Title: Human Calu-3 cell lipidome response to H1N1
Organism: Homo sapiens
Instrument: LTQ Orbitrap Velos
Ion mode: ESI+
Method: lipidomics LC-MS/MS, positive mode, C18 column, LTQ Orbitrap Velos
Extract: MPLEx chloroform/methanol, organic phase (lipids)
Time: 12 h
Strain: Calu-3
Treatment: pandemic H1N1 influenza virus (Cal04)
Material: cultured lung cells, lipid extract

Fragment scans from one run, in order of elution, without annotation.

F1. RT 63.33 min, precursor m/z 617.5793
185.2169 ... 27
191.1378 ... 34
261.2166 ... 49
262.2448 ... 34
263.2372 ... 63
279.2959 ... 273
281.2716 ... 29
289.3575 ... 78
293.2156 ... 56
307.2511 ... 653
319.3896 ... 30
321.3759 ... 39
329.2688 ... 28
333.3473 ... 38
335.3669 ... 75
341.3083 ... 34
361.3308 ... 49
367.3758 ... 25
559.4140 ... 29
581.6091 ... 67
599.6229 ... 999
600.6219 ... 37

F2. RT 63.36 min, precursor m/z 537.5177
99.0698 ... 119
113.0536 ... 86
123.1189 ... 46
127.1343 ... 70
137.0557 ... 42
141.0831 ... 215
155.1044 ... 273
165.1673 ... 42
169.1791 ... 123
179.1549 ... 66
183.2350 ... 110
221.2408 ... 54
225.1712 ... 360
239.2613 ... 179
257.2894 ... 28
263.2808 ... 330
281.2133 ... 999
282.1001 ... 33
297.2721 ... 323
504.0717 ... 36
519.5157 ... 39
520.2851 ... 101

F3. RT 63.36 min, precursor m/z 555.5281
261.2693 ... 451
265.2484 ... 614
298.7778 ... 452
313.3208 ... 789
387.2600 ... 708
393.3087 ... 999
429.2072 ... 724
461.1021 ... 748
495.4192 ... 597
499.1725 ... 947
500.1664 ... 648
531.2338 ... 246
537.5803 ... 919

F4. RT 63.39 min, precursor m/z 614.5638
225.2334 ... 32
226.2631 ... 37
247.2291 ... 30
264.1837 ... 999
281.2569 ... 70
282.2534 ... 46
292.2729 ... 32
297.2682 ... 116
298.3030 ... 87
313.3229 ... 44
315.2111 ... 41
316.2232 ... 48
341.3413 ... 76
368.3820 ... 47
371.4345 ... 28
372.3464 ... 35
374.2931 ... 31
415.2261 ... 95
540.5978 ... 28
579.6647 ... 47
596.5305 ... 63
597.5997 ... 118

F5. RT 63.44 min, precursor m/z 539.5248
181.1425 ... 605
217.0346 ... 568
227.0896 ... 356
255.2700 ... 319
282.2741 ... 753
283.2397 ... 625
311.3387 ... 334
387.3295 ... 388
413.1013 ... 185
441.3774 ... 598
465.2583 ... 415
483.1371 ... 449
504.5019 ... 552
511.5971 ... 445
521.6952 ... 999
522.4407 ... 452
531.2797 ... 830

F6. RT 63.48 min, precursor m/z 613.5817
147.0936 ... 131
205.1746 ... 216
217.0843 ... 140
255.2387 ... 132
276.0677 ... 113
297.1341 ... 999
299.3500 ... 116
315.3868 ... 136
335.3570 ... 374
349.3657 ... 112
356.1099 ... 274
357.0490 ... 276
358.0555 ... 846
371.3084 ... 997
373.3396 ... 315
411.3538 ... 140
439.2796 ... 164
465.9524 ... 151
523.5246 ... 126
529.6272 ... 199
569.9672 ... 204
596.1125 ... 589

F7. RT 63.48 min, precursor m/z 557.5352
131.0343 ... 315
319.8297 ... 100
369.2340 ... 274
395.3699 ... 136
396.4404 ... 330
454.3574 ... 154
487.3467 ... 696
539.5595 ... 999
554.9379 ... 850

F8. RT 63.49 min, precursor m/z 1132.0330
499.4217 ... 267
529.3765 ... 286
549.2664 ... 196
715.5302 ... 153
745.3915 ... 372
749.5182 ... 315
750.7190 ... 149
760.5908 ... 239
763.3412 ... 175
774.4805 ... 350
819.6594 ... 200
862.7961 ... 160
875.7136 ... 141
899.4674 ... 258
1043.8746 ... 275
1052.9675 ... 193
1054.0693 ... 150
1071.5405 ... 156
1084.2739 ... 238
1095.1515 ... 147
1114.0254 ... 999
1115.0973 ... 378

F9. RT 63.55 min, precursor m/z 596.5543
177.0482 ... 135
295.7762 ... 32
375.3611 ... 97
417.0264 ... 70
495.0617 ... 72
523.5457 ... 140
541.2959 ... 50
554.9976 ... 45
566.1508 ... 119
566.8473 ... 188
567.7414 ... 182
571.0995 ... 153
578.8188 ... 96
581.2922 ... 137
584.2222 ... 60
586.1896 ... 55
587.6881 ... 204
590.2221 ... 123
596.5526 ... 999

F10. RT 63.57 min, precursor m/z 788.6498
184.0217 ... 777
367.0479 ... 104
461.3678 ... 62
463.3099 ... 160
502.9149 ... 52
532.1238 ... 81
576.4741 ... 118
605.8187 ... 96
727.0088 ... 29
729.5476 ... 104
731.4773 ... 83
732.3694 ... 999
733.2976 ... 482
770.1476 ... 75
771.7264 ... 141
776.3656 ... 54

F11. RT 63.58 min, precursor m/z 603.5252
153.0680 ... 395
207.1911 ... 440
247.3043 ... 747
253.2642 ... 604
266.3075 ... 451
321.3757 ... 836
323.2398 ... 344
341.3788 ... 733
347.2806 ... 339
529.5016 ... 738
547.5290 ... 999

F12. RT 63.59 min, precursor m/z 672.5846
179.0089 ... 59
191.0789 ... 55
223.0390 ... 57
259.2283 ... 55
284.0744 ... 65
309.1837 ... 64
349.3064 ... 60
427.3282 ... 55
433.1017 ... 84
459.3327 ... 277
499.3540 ... 65
528.4085 ... 61
538.5880 ... 242
543.7325 ... 58
601.3510 ... 85
611.9487 ... 397
612.5742 ... 999
614.7657 ... 73
630.6392 ... 161
645.0300 ... 199
654.5089 ... 889
655.5321 ... 443

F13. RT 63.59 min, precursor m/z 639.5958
193.1003 ... 47
255.0836 ... 95
281.2336 ... 155
283.2762 ... 929
284.2857 ... 999
285.0484 ... 105
315.3447 ... 138
325.1412 ... 287
329.2371 ... 62
334.1458 ... 113
447.4448 ... 150
469.3375 ... 256
498.3179 ... 230
499.7293 ... 49
511.3406 ... 78
583.3060 ... 63
583.9227 ... 51
595.6930 ... 259
619.1639 ... 134
621.6716 ... 80

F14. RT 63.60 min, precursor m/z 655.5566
185.1427 ... 26
187.0618 ... 24
201.1715 ... 39
213.1824 ... 53
227.1712 ... 64
269.1514 ... 107
283.1351 ... 68
293.2672 ... 318
295.2786 ... 49
297.2363 ... 27
311.1734 ... 999
329.3007 ... 44
341.2735 ... 42
369.3872 ... 26
371.2710 ... 46
381.4149 ... 24
385.2456 ... 319
387.3057 ... 222
417.2041 ... 31
563.6495 ... 38
609.5106 ... 25
637.6346 ... 762

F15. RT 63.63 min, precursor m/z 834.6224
361.2832 ... 162
474.3973 ... 999
775.5797 ... 58
816.7866 ... 170

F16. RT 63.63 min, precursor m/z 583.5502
167.0168 ... 159
193.0597 ... 145
240.0971 ... 301
255.2227 ... 308
285.2808 ... 331
290.0660 ... 189
313.2101 ... 124
315.3913 ... 559
413.2805 ... 238
419.3268 ... 258
440.3226 ... 188
459.4121 ... 333
481.5607 ... 238
495.3393 ... 291
523.3067 ... 260
527.2761 ... 234
537.1335 ... 416
556.5193 ... 283
564.5050 ... 282
565.7247 ... 999

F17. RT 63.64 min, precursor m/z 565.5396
124.1097 ... 312
136.1117 ... 135
150.1557 ... 188
163.0966 ... 178
164.1972 ... 241
178.1969 ... 404
191.0198 ... 252
192.1706 ... 113
282.1483 ... 363
289.2828 ... 999
291.2071 ... 196
294.3073 ... 169
297.2947 ... 211
298.3373 ... 387
299.3433 ... 320
317.2873 ... 145
327.3381 ... 104
337.3464 ... 237
346.1940 ... 106
509.3781 ... 162
537.3278 ... 174
548.2781 ... 147

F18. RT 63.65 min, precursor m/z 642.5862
264.2990 ... 93
284.3235 ... 106
313.3297 ... 74
314.1887 ... 44
340.3101 ... 202
341.2590 ... 152
342.2767 ... 131
343.3136 ... 73
367.2366 ... 47
369.3558 ... 163
383.3982 ... 90
453.4417 ... 183
481.4793 ... 44
530.3900 ... 51
537.4982 ... 57
565.7340 ... 42
568.5233 ... 46
607.4792 ... 454
612.4140 ... 66
624.6111 ... 991
625.5760 ... 670
642.5809 ... 999

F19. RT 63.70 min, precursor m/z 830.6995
184.1392 ... 291
299.3206 ... 84
452.4422 ... 106
489.2533 ... 119
491.2696 ... 231
517.3960 ... 196
546.4177 ... 78
564.5818 ... 58
566.6754 ... 96
601.0709 ... 109
647.5037 ... 106
689.6984 ... 91
708.3569 ... 64
745.9099 ... 138
774.0502 ... 96
787.6982 ... 999
791.5330 ... 148
795.8170 ... 125
796.7732 ... 67
800.9067 ... 137
812.2180 ... 99
813.1101 ... 109

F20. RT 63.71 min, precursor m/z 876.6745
183.9911 ... 999
478.4368 ... 26
494.3197 ... 22
508.3787 ... 31
592.4459 ... 26
619.5197 ... 22
637.4478 ... 22
638.3329 ... 26
661.5267 ... 15
666.5520 ... 25
691.6229 ... 15
693.6482 ... 67
735.6962 ... 97
742.5850 ... 21
789.6268 ... 27
795.3844 ... 29
816.6019 ... 60
817.6506 ... 346
818.5189 ... 21
830.6453 ... 14
833.6294 ... 34
858.6633 ... 183

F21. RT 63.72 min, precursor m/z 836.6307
146.9801 ... 321
184.0711 ... 819
207.9957 ... 61
361.2672 ... 47
362.2727 ... 78
631.6027 ... 148
652.5905 ... 80
653.4633 ... 51
653.5074 ... 71
653.6009 ... 687
695.5803 ... 47
776.5866 ... 46
777.5814 ... 999

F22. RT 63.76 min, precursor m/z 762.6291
184.0059 ... 999
256.7973 ... 57
294.2807 ... 87
353.0125 ... 54
361.3656 ... 72
369.0243 ... 67
408.0059 ... 59
513.6872 ... 49
527.3527 ... 61
579.5901 ... 86
616.9023 ... 157
617.7070 ... 516
620.6740 ... 75
621.4731 ... 96
639.6134 ... 286
643.7496 ... 210
650.3694 ... 83
665.6217 ... 294
718.0758 ... 149
734.6940 ... 93
744.0408 ... 69
745.6042 ... 50

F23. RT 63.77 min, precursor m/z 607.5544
149.0744 ... 39
247.2320 ... 82
248.2660 ... 91
249.2152 ... 68
265.1917 ... 260
266.1734 ... 375
267.2685 ... 277
268.2332 ... 93
269.2634 ... 51
294.3339 ... 50
321.3139 ... 49
322.2482 ... 81
323.3338 ... 58
339.2632 ... 362
341.2209 ... 63
342.3820 ... 89
343.3330 ... 90
495.3490 ... 42
532.6515 ... 47
533.5488 ... 123
551.4422 ... 440
589.5839 ... 999

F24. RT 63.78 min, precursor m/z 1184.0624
391.0412 ... 182
398.2249 ... 181
492.5190 ... 284
503.5672 ... 241
627.4583 ... 199
786.6201 ... 378
796.9558 ... 380
797.6360 ... 327
845.5514 ... 394
866.4760 ... 352
908.7687 ... 191
1022.8715 ... 197
1070.0815 ... 394
1071.9685 ... 261
1080.8656 ... 353
1124.5803 ... 617
1135.2623 ... 342
1140.2098 ... 328
1142.3533 ... 311
1150.7115 ... 203
1165.9772 ... 999
1166.7982 ... 313

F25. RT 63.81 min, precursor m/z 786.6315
182.0789 ... 18
184.0261 ... 999
319.2366 ... 37
392.2642 ... 88
393.3563 ... 170
395.3571 ... 65
421.4666 ... 43
462.3263 ... 41
473.4250 ... 22
474.4139 ... 25
479.2866 ... 19
486.4287 ... 38
487.1969 ... 23
488.3041 ... 107
578.3788 ... 23
634.7070 ... 17
645.7888 ... 263
653.4401 ... 32
727.5020 ... 121
757.0959 ... 24
767.9952 ... 20
769.0599 ... 116

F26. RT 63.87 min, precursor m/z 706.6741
124.9983 ... 11
184.0710 ... 999
185.0746 ... 25
411.3407 ... 12
453.2114 ... 14
454.2159 ... 22
580.3567 ... 25

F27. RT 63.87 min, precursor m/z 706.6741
184.0181 ... 999
184.9861 ... 47
409.2866 ... 53
411.4034 ... 172
437.3692 ... 78
454.2328 ... 80
461.4133 ... 81
517.6190 ... 66
519.5334 ... 66
545.5562 ... 174
565.6472 ... 351
579.4291 ... 243
580.3809 ... 865
581.3363 ... 122
583.7328 ... 57
630.7261 ... 220
646.3192 ... 164
648.6489 ... 319
671.6490 ... 87
688.6486 ... 201
689.5140 ... 207
690.2803 ... 61

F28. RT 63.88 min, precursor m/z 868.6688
183.9914 ... 999
184.9164 ... 23
208.0001 ... 41
306.1756 ... 28
464.4059 ... 51
489.3367 ... 19
490.4699 ... 38
492.4190 ... 18
544.3299 ... 29
586.4905 ... 19
661.6929 ... 44
683.6957 ... 30
727.6146 ... 24
745.6246 ... 18
770.7667 ... 43
781.5280 ... 42
786.5447 ... 49
808.7653 ... 17
809.7457 ... 83
850.3387 ... 35
851.0010 ... 23
857.6045 ... 34

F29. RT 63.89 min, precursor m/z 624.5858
247.1180 ... 25
265.3029 ... 41
266.2359 ... 23
267.2762 ... 87
283.2480 ... 103
284.3178 ... 44
285.2868 ... 61
286.2922 ... 55
314.3062 ... 46
339.3743 ... 230
340.2895 ... 239
341.2702 ... 261
342.2943 ... 270
367.4359 ... 42
368.3377 ... 61
369.2951 ... 45
422.8925 ... 19
564.4270 ... 21
566.5306 ... 24
568.4125 ... 63
606.5617 ... 999
607.6174 ... 77

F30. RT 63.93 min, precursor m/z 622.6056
197.2116 ... 51
209.1297 ... 53
236.1829 ... 65
251.7295 ... 69
265.3339 ... 57
282.1288 ... 141
321.2283 ... 59
323.2650 ... 122
336.3018 ... 73
343.7494 ... 60
434.0581 ... 107
511.2837 ... 98
519.3555 ... 74
548.5999 ... 83
562.4117 ... 141
564.4241 ... 77
566.2259 ... 154
586.6111 ... 62
587.4839 ... 56
604.5867 ... 999
605.4357 ... 483
613.0170 ... 165

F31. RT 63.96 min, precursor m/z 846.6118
95.0847 ... 28
98.9831 ... 13
104.1060 ... 23
109.1000 ... 11
121.1002 ... 13
124.9986 ... 59
135.1152 ... 11
146.9801 ... 142
184.0713 ... 999
185.0751 ... 61
186.0752 ... 49
229.9524 ... 25
381.2087 ... 11
399.2188 ... 33
663.5601 ... 22
787.5410 ... 10

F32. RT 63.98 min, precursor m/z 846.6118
184.1341 ... 102
375.2847 ... 42
399.2451 ... 160
464.4883 ... 48
470.4627 ... 45
508.2786 ... 43
561.9294 ... 94
589.3708 ... 72
591.4651 ... 48
594.4786 ... 61
643.6676 ... 42
661.7006 ... 47
723.4843 ... 405
727.7100 ... 104
752.4674 ... 46
768.6187 ... 66
787.6317 ... 999
789.3876 ... 119
803.3947 ... 201
810.5878 ... 53
812.3346 ... 45
828.5677 ... 223

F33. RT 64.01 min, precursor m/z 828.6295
184.0139 ... 304
185.0493 ... 50
686.7163 ... 17
687.6511 ... 999
688.4856 ... 31
769.5862 ... 20
785.4780 ... 25
810.7378 ... 22
811.6986 ... 12

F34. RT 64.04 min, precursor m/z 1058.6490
331.0894 ... 206
389.9789 ... 148
421.2034 ... 103
579.3690 ... 129
628.6702 ... 192
731.6643 ... 215
774.4821 ... 130
818.7598 ... 171
874.5162 ... 117
889.2968 ... 167
970.8007 ... 148
994.9136 ... 194
995.7388 ... 203
999.9902 ... 390
1002.8188 ... 264
1015.8405 ... 103
1020.9586 ... 108
1022.6580 ... 233
1025.0306 ... 150
1031.0884 ... 184
1040.8303 ... 999
1042.6639 ... 116

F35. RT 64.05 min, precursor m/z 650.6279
266.7066 ... 18
285.1803 ... 27
291.3206 ... 15
292.3528 ... 19
313.2892 ... 22
339.4039 ... 17
341.2802 ... 106
342.3671 ... 118
365.3354 ... 93
366.3897 ... 108
394.4553 ... 39
420.3855 ... 17
548.3364 ... 20
558.6990 ... 36
576.7397 ... 19
590.3753 ... 36
592.5612 ... 23
614.4935 ... 48
623.7722 ... 18
632.6479 ... 999
633.3407 ... 37
634.1200 ... 22

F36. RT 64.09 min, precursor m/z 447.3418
95.0845 ... 39
103.1022 ... 27
127.9962 ... 31
142.8282 ... 32
149.0216 ... 999
154.1929 ... 27
184.8878 ... 32
188.2137 ... 35
224.9551 ... 29
233.7814 ... 31
248.1916 ... 31
258.0310 ... 30
349.3616 ... 303
381.7955 ... 30

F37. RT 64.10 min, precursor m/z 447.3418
113.9446 ... 116
149.0827 ... 52
167.0931 ... 110
177.0325 ... 76
209.1813 ... 89
288.9060 ... 143
293.3476 ... 97
307.3606 ... 109
323.3140 ... 80
349.4059 ... 999
388.6633 ... 84
429.7904 ... 167
431.0280 ... 496
436.2334 ... 133

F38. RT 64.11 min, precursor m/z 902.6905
183.9889 ... 999
490.8264 ... 23
492.2464 ... 66
560.3850 ... 19
574.4975 ... 21
591.9857 ... 36
592.7032 ... 82
719.6816 ... 25
761.6252 ... 422
762.3287 ... 29
776.0219 ... 18
778.7433 ... 20
779.5360 ... 31
792.5850 ... 19
842.4790 ... 171
843.6993 ... 203
845.2355 ... 17
860.0142 ... 36
884.1125 ... 39
884.9197 ... 37
887.1809 ... 22
902.6946 ... 547

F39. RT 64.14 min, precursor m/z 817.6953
184.0115 ... 999
184.9756 ... 214
185.9895 ... 72
632.6697 ... 16
758.6680 ... 34
799.7183 ... 224

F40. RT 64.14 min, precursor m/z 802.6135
183.9980 ... 999
184.9783 ... 199
186.0458 ... 74
311.3672 ... 19
482.4375 ... 10
505.3629 ... 11
533.4819 ... 10
534.4886 ... 22
617.6342 ... 20
661.6622 ... 915
662.4862 ... 17
744.9584 ... 11
759.6393 ... 66
784.8132 ... 74

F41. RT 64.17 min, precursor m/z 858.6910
183.9848 ... 974
487.1633 ... 90
518.1749 ... 78
546.2391 ... 149
568.2593 ... 79
575.9282 ... 184
602.2068 ... 91
614.6622 ... 109
692.6610 ... 362
733.7096 ... 126
734.6080 ... 80
735.4990 ... 132
798.4683 ... 121
799.3596 ... 117
801.1121 ... 91
801.7262 ... 89
810.8585 ... 107
815.5989 ... 999
816.5496 ... 118
819.2443 ... 236
839.5735 ... 426
840.7527 ... 134

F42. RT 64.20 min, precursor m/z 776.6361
183.9996 ... 999
185.0226 ... 291
185.9980 ... 91
385.3969 ... 17
390.3804 ... 14
392.4043 ... 49
591.6315 ... 290
635.7499 ... 88
652.7352 ... 55
733.6835 ... 18
758.5717 ... 28

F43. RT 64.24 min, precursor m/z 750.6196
184.0170 ... 999
185.0160 ... 244
185.9800 ... 11
343.2340 ... 12
364.1192 ... 10
390.2351 ... 10
414.4023 ... 10
465.3381 ... 13
523.6826 ... 23
566.7756 ... 13
587.7068 ... 14
605.7394 ... 24
625.5681 ... 21
626.5944 ... 46
627.4940 ... 18
651.5836 ... 12
667.5146 ... 13
668.6044 ... 28
690.6239 ... 22
706.7335 ... 28
707.6888 ... 50
732.5743 ... 61

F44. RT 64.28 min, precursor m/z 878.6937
184.0316 ... 511
464.4920 ... 32
493.5872 ... 36
509.1706 ... 36
528.4698 ... 32
591.7887 ... 38
622.4301 ... 41
638.4352 ... 43
694.6792 ... 29
695.7135 ... 180
700.7699 ... 35
704.6003 ... 61
736.9027 ... 62
767.5573 ... 29
818.6315 ... 73
819.6824 ... 999
820.2871 ... 31
821.2141 ... 59
836.7957 ... 28
860.0962 ... 91
860.8727 ... 152
861.7982 ... 37

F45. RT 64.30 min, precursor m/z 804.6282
184.0456 ... 296
185.0425 ... 47
186.1670 ... 11
339.3211 ... 13
562.3669 ... 11
605.7676 ... 15
619.6371 ... 43
658.7205 ... 12
661.8229 ... 64
662.7567 ... 119
663.7584 ... 999
664.8225 ... 12
680.7915 ... 198
743.9807 ... 11
745.5869 ... 26
761.6477 ... 31
786.8287 ... 40

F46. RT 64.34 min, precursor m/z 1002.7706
420.2271 ... 31
546.4751 ... 74
570.1953 ... 31
596.2138 ... 38
633.2509 ... 32
639.6906 ... 31
642.5437 ... 75
658.4773 ... 84
660.7030 ... 167
661.4335 ... 35
817.6531 ... 32
820.7327 ... 41
865.3762 ... 42
915.7372 ... 33
921.0133 ... 54
931.6439 ... 51
942.7855 ... 181
944.8149 ... 60
983.8099 ... 59
984.8672 ... 999
985.7538 ... 151
991.2725 ... 30

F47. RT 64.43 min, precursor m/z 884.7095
184.0787 ... 388
489.2597 ... 273
497.5835 ... 161
523.4213 ... 245
545.2709 ... 187
546.3660 ... 316
600.6185 ... 282
604.4535 ... 155
628.5029 ... 367
643.9758 ... 142
733.6456 ... 178
761.6133 ... 489
797.6377 ... 562
824.4961 ... 263
825.7169 ... 203
840.7888 ... 220
841.6349 ... 803
842.4132 ... 213
855.0695 ... 213
866.5619 ... 999
875.1495 ... 215
876.2787 ... 153

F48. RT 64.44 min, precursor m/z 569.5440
242.0884 ... 625
303.9090 ... 354
362.6742 ... 208
423.2914 ... 731
427.5121 ... 668
489.2734 ... 826
511.4043 ... 999
551.2884 ... 990

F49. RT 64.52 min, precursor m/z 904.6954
184.0060 ... 999
185.1492 ... 203
464.5164 ... 179
465.3743 ... 81
492.2258 ... 110
521.5885 ... 95
594.5204 ... 212
617.7798 ... 116
648.7925 ... 74
683.7661 ... 77
710.9674 ... 120
721.6211 ... 110
732.5544 ... 87
763.5437 ... 380
822.7305 ... 125
844.6558 ... 263
845.6442 ... 936
846.4431 ... 192
861.7061 ... 200
877.8573 ... 98
885.9575 ... 91
886.7515 ... 317

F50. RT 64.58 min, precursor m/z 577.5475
123.1137 ... 477
149.0197 ... 241
181.1388 ... 493
185.0269 ... 228
189.1831 ... 337
224.0115 ... 163
237.0261 ... 241
239.2505 ... 520
240.2793 ... 203
247.2780 ... 190
266.2283 ... 282
267.2901 ... 577
295.1339 ... 249
322.2220 ... 353
341.2697 ... 137
454.4325 ... 843
463.2541 ... 369
503.4938 ... 422
506.3259 ... 151
559.3865 ... 878
560.6036 ... 999
575.4229 ... 242

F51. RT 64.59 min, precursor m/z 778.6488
104.1059 ... 12
124.9984 ... 53
146.9799 ... 199
184.0711 ... 999
185.0746 ... 243
186.0753 ... 118
187.0790 ... 11
392.3840 ... 18
614.6151 ... 31
654.6077 ... 283

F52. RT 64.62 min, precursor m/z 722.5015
184.0155 ... 999
185.1434 ... 176
376.1723 ... 23
383.3690 ... 24
437.4130 ... 32
465.4602 ... 33
466.4876 ... 40
482.5087 ... 31
483.4703 ... 25
565.7537 ... 32
581.6221 ... 23
582.6594 ... 29
646.5889 ... 43
662.4570 ... 29
677.7919 ... 25
678.6191 ... 22
679.6365 ... 33
692.5544 ... 53
703.8030 ... 104
704.6158 ... 91
705.6069 ... 232
715.1340 ... 35

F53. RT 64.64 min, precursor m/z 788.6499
184.0157 ... 999
185.0682 ... 68
186.2172 ... 28
266.9634 ... 12
300.1377 ... 30
505.4964 ... 61
603.5300 ... 20
605.8574 ... 12
642.7806 ... 112
732.4916 ... 19
770.7843 ... 45

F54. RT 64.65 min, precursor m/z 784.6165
184.0164 ... 459
362.1862 ... 81
364.3849 ... 50
390.3271 ... 208
392.3650 ... 151
400.2435 ... 51
421.7959 ... 52
446.3123 ... 57
504.3716 ... 81
599.8015 ... 50
638.7314 ... 47
686.8068 ... 73
725.0176 ... 391
725.6294 ... 999
726.4849 ... 87
730.4829 ... 64
738.4761 ... 50
748.7780 ... 67
765.7283 ... 133
766.8840 ... 317
769.4332 ... 125
771.2059 ... 106

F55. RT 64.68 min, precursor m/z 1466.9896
612.5516 ... 332
666.5537 ... 337
705.1699 ... 315
711.4392 ... 220
720.5851 ... 999
721.7756 ... 283
733.7050 ... 359
746.6776 ... 728
747.5422 ... 655
748.7073 ... 564
774.8688 ... 208
775.7897 ... 283
874.5815 ... 547
879.6151 ... 388
955.8503 ... 330
1124.9918 ... 210
1186.8191 ... 216
1249.5610 ... 338
1379.1090 ... 239
1430.8245 ... 647
1448.5756 ... 509
1466.9904 ... 298

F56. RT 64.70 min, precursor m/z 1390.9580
461.2009 ... 297
579.4211 ... 290
596.0633 ... 285
681.7787 ... 439
685.4381 ... 224
805.6371 ... 220
824.8232 ... 313
825.7908 ... 511
904.8828 ... 260
975.1470 ... 223
1284.8351 ... 272
1295.8584 ... 416
1328.1177 ... 220
1331.0160 ... 694
1333.0747 ... 343
1337.3367 ... 299
1347.7229 ... 267
1354.8948 ... 698
1359.5099 ... 553
1371.5089 ... 275
1373.1265 ... 999
1374.0054 ... 503

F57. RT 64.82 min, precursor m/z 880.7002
184.0441 ... 859
185.0456 ... 263
185.9745 ... 75
574.4995 ... 58
593.5745 ... 57
695.7476 ... 60
697.6382 ... 148
738.7737 ... 64
739.7494 ... 226
803.5061 ... 40
820.4780 ... 177
821.6301 ... 999
822.4521 ... 106
837.7766 ... 66
850.7823 ... 39
862.5345 ... 151
863.7255 ... 38

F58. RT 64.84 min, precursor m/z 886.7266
184.1120 ... 317
352.4010 ... 63
478.5251 ... 42
491.3844 ... 28
504.6069 ... 101
552.4185 ... 42
605.2090 ... 27
606.0702 ... 100
618.7002 ... 38
701.7600 ... 69
732.5062 ... 41
781.6246 ... 31
793.7933 ... 28
799.6377 ... 28
826.7245 ... 190
827.7169 ... 541
828.8561 ... 63
843.8674 ... 110
851.1730 ... 56
856.7483 ... 29
868.4786 ... 999
869.4689 ... 158

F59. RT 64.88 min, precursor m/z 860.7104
184.0758 ... 167
464.4635 ... 162
474.4434 ... 286
477.1525 ... 283
478.4324 ... 197
490.4452 ... 581
551.6030 ... 249
604.6869 ... 278
640.8038 ... 279
657.7488 ... 175
705.4561 ... 258
772.6033 ... 288
773.6027 ... 184
783.6428 ... 318
784.6943 ... 415
786.8522 ... 272
801.5598 ... 802
804.7712 ... 380
817.7896 ... 303
828.5175 ... 182
831.7899 ... 562
842.6675 ... 999

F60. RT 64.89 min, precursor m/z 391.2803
104.9312 ... 53
133.0880 ... 31
136.9948 ... 27
139.0851 ... 72
173.1344 ... 43
201.1124 ... 33
218.1521 ... 107
235.2736 ... 51
247.1989 ... 84
275.0922 ... 85
293.2591 ... 111
294.3004 ... 999
295.0206 ... 23
331.3539 ... 54
343.1907 ... 77
355.3619 ... 46
363.3018 ... 187
373.2216 ... 158
374.1569 ... 180
